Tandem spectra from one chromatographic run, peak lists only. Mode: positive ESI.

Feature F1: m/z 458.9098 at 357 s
data <- data.frame(mz_array = c(183.996, 132.973, 257.947, 255.952, 272.976, 185.994, 422.942, 184.999, 137.032, 134.971, 221.971, 258.955, 219.975, 424.937, 124.979, 256.947, 287.196, 381.127, 433.915, 259.948, 299.953, 326.155, 375.155, 389.904, 457.266, 122.969, 123.976, 141.043, 133.975, 177.864, 274.972, 366.326, 150.032, 136.920, 153.871, 268.171),
  intensity_array = c(1.000, 0.927, 0.712, 0.693, 0.477, 0.442, 0.385, 0.339, 0.315, 0.292, 0.289, 0.281, 0.258, 0.258, 0.235, 0.223, 0.192, 0.192, 0.192, 0.177, 0.177, 0.173, 0.173, 0.173, 0.169, 0.162, 0.162, 0.162, 0.158, 0.158, 0.158, 0.158, 0.154, 0.150, 0.150, 0.150))

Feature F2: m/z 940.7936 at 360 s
data <- data.frame(mz_array = c(482.894, 484.895, 480.900, 410.942, 408.946, 486.886, 448.920, 446.923, 317.007, 444.923, 201.018, 257.946, 386.973, 447.913, 237.002, 412.933, 392.143, 488.910, 498.912, 534.835, 483.904, 784.706, 883.026, 165.013, 413.659, 446.446, 515.315, 315.011, 389.931, 471.279, 726.853, 272.872, 487.912, 870.796, 219.973, 352.998),
  intensity_array = c(1.000, 0.598, 0.444, 0.287, 0.280, 0.242, 0.238, 0.193, 0.124, 0.121, 0.102, 0.086, 0.086, 0.085, 0.078, 0.078, 0.076, 0.076, 0.076, 0.076, 0.074, 0.073, 0.073, 0.071, 0.071, 0.071, 0.071, 0.069, 0.069, 0.069, 0.069, 0.067, 0.067, 0.067, 0.066, 0.066))

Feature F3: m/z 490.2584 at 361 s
data <- data.frame(mz_array = c(486.889, 365.140, 288.924, 314.264, 366.139, 411.093, 487.330, 221.133, 425.184, 449.932, 321.139, 424.891, 467.666, 167.104, 433.124, 384.152, 409.932, 445.211, 450.945, 109.102, 313.268, 414.283, 452.066, 488.255, 323.802, 177.087, 425.273, 145.063, 421.117, 175.125, 323.114, 403.066, 430.911, 434.285, 399.266, 421.191),
  intensity_array = c(1.000, 0.700, 0.617, 0.550, 0.500, 0.483, 0.475, 0.467, 0.450, 0.442, 0.433, 0.425, 0.425, 0.417, 0.408, 0.400, 0.400, 0.400, 0.392, 0.383, 0.383, 0.383, 0.383, 0.375, 0.367, 0.358, 0.358, 0.350, 0.350, 0.342, 0.342, 0.342, 0.342, 0.342, 0.325, 0.325))

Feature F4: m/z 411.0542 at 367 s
data <- data.frame(mz_array = c(254.990, 252.993, 409.064, 140.049, 253.996, 155.042, 256.987, 255.995, 189.024, 323.228, 183.035, 409.420, 117.075, 214.923, 275.201, 142.047, 301.140, 124.970, 393.346, 181.040, 183.835, 161.165, 146.067, 153.047, 117.035, 155.016, 191.015, 115.028, 374.685, 367.259, 239.094, 297.116, 254.167, 301.168, 346.065, 246.209),
  intensity_array = c(1.000, 0.871, 0.736, 0.528, 0.393, 0.325, 0.276, 0.232, 0.223, 0.223, 0.205, 0.173, 0.170, 0.167, 0.167, 0.158, 0.158, 0.155, 0.153, 0.150, 0.147, 0.144, 0.141, 0.141, 0.138, 0.138, 0.138, 0.135, 0.135, 0.129, 0.126, 0.123, 0.120, 0.120, 0.120, 0.117))

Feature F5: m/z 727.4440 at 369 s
data <- data.frame(mz_array = c(226.949, 709.518, 414.279, 701.124, 155.068, 315.132, 606.211, 293.995, 293.174, 486.265, 587.756, 165.126, 580.401, 647.122, 125.100, 458.854, 504.252, 537.342, 573.331, 583.758, 640.300, 640.793, 680.337, 179.068, 311.120, 471.197, 679.802, 200.077, 242.931, 322.924, 351.948, 612.584, 663.256, 715.261, 724.950, 241.807),
  intensity_array = c(1.000, 0.847, 0.806, 0.750, 0.736, 0.722, 0.681, 0.667, 0.653, 0.653, 0.653, 0.625, 0.611, 0.611, 0.598, 0.598, 0.598, 0.598, 0.598, 0.598, 0.598, 0.598, 0.598, 0.583, 0.583, 0.583, 0.583, 0.569, 0.569, 0.556, 0.556, 0.556, 0.556, 0.556, 0.556, 0.542))

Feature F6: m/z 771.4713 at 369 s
data <- data.frame(mz_array = c(771.482, 769.367, 509.881, 226.946, 90.973, 425.002, 569.254, 294.880, 288.124, 337.189, 293.917, 295.157, 726.387, 373.130, 381.189, 531.898, 690.231, 737.549, 378.180, 303.941, 567.356, 406.196, 610.290, 717.930),
  intensity_array = c(1.000, 0.086, 0.075, 0.073, 0.062, 0.062, 0.062, 0.061, 0.060, 0.057, 0.054, 0.054, 0.054, 0.053, 0.053, 0.053, 0.053, 0.053, 0.050, 0.049, 0.049, 0.048, 0.048, 0.048))

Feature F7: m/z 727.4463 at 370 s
data <- data.frame(mz_array = c(724.495, 723.497, 301.175, 133.981, 637.241, 226.953, 708.421, 373.203, 133.091, 666.757, 391.191, 631.356, 670.431, 472.745, 523.863, 626.714, 673.470, 148.830, 341.173, 544.935, 670.787, 690.221, 706.467, 209.009, 382.216, 483.158, 623.335, 273.125, 431.129, 639.731, 642.346, 650.711, 724.451, 347.162, 471.469, 694.358),
  intensity_array = c(1.000, 0.871, 0.771, 0.714, 0.714, 0.700, 0.700, 0.671, 0.657, 0.657, 0.643, 0.643, 0.643, 0.614, 0.614, 0.614, 0.614, 0.600, 0.600, 0.600, 0.600, 0.600, 0.600, 0.586, 0.586, 0.586, 0.586, 0.572, 0.572, 0.572, 0.572, 0.572, 0.572, 0.557, 0.557, 0.557))

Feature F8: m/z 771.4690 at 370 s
data <- data.frame(mz_array = c(246.106, 724.178, 247.144, 135.001, 302.146, 734.908, 371.172, 250.125, 258.908, 607.231, 674.674, 140.066, 335.138, 409.106, 767.247, 301.145, 301.188, 304.979, 521.160, 767.573, 768.354, 261.953, 537.951, 662.805, 668.799, 510.834, 769.371, 767.518),
  intensity_array = c(1.000, 0.943, 0.925, 0.906, 0.849, 0.830, 0.811, 0.774, 0.774, 0.774, 0.774, 0.717, 0.717, 0.717, 0.717, 0.698, 0.698, 0.698, 0.698, 0.698, 0.698, 0.679, 0.679, 0.679, 0.679, 0.660, 0.604, 0.566))

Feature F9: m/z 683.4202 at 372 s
data <- data.frame(mz_array = c(226.942, 679.494, 243.121, 191.122, 266.164, 270.006, 447.890, 595.803, 513.235, 597.325, 398.877, 447.044, 617.470, 147.998, 635.925, 488.277, 587.814, 275.879, 574.824, 637.960, 259.940, 358.158, 480.349, 659.417, 174.025, 265.178, 313.188, 486.765, 549.134, 591.773, 680.460, 399.238, 562.163, 609.956, 678.905, 130.984),
  intensity_array = c(1.000, 0.924, 0.873, 0.810, 0.759, 0.721, 0.633, 0.633, 0.607, 0.607, 0.582, 0.582, 0.582, 0.569, 0.569, 0.557, 0.557, 0.544, 0.544, 0.544, 0.531, 0.531, 0.531, 0.531, 0.519, 0.506, 0.506, 0.494, 0.481, 0.481, 0.481, 0.468, 0.468, 0.468, 0.468, 0.456))

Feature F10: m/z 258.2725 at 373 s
data <- data.frame(mz_array = c(148.119, 256.265, 179.114, 256.301, 139.109, 183.067, 216.923),
  intensity_array = c(1.000, 1.000, 0.854, 0.727, 0.709, 0.691, 0.655))

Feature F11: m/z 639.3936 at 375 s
data <- data.frame(mz_array = c(553.305, 226.954, 637.395, 637.453, 320.205, 636.441, 158.964, 432.196, 635.795, 391.190, 635.443, 106.938, 567.830, 408.840, 599.803, 166.022, 228.101, 242.029, 276.120, 443.147, 244.130, 474.296, 373.199, 301.130, 369.150, 573.801, 372.162, 412.138, 523.804, 211.123, 556.894, 315.174, 365.229, 519.150, 603.817, 361.231),
  intensity_array = c(1.000, 0.905, 0.892, 0.757, 0.743, 0.743, 0.716, 0.716, 0.716, 0.689, 0.689, 0.676, 0.676, 0.663, 0.663, 0.649, 0.649, 0.649, 0.635, 0.635, 0.608, 0.608, 0.595, 0.581, 0.581, 0.581, 0.567, 0.567, 0.567, 0.554, 0.554, 0.541, 0.541, 0.541, 0.541, 0.527))

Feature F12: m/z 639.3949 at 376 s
data <- data.frame(mz_array = c(186.090, 199.081, 492.893, 375.192, 123.967, 214.136, 379.939, 488.181, 274.143, 287.152, 322.274, 156.059, 171.011, 220.931, 573.804, 230.116, 569.312, 89.875, 207.077, 356.800, 553.306, 171.066, 331.167, 437.185, 173.126, 614.319, 637.374, 460.800, 623.231, 151.109, 636.419, 177.115, 299.147, 636.478, 636.975, 216.095),
  intensity_array = c(1.000, 0.950, 0.867, 0.850, 0.833, 0.783, 0.783, 0.783, 0.750, 0.750, 0.750, 0.733, 0.733, 0.733, 0.733, 0.717, 0.717, 0.700, 0.700, 0.683, 0.683, 0.667, 0.667, 0.667, 0.650, 0.650, 0.650, 0.633, 0.633, 0.617, 0.617, 0.600, 0.600, 0.600, 0.600, 0.583))

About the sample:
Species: Cyanobacteria
Instrument: maXis
Preparation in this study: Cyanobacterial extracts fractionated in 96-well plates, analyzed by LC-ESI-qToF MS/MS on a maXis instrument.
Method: LC-ESI-qToF MS/MS, maXis
Title: Cyanobacteria
Accession: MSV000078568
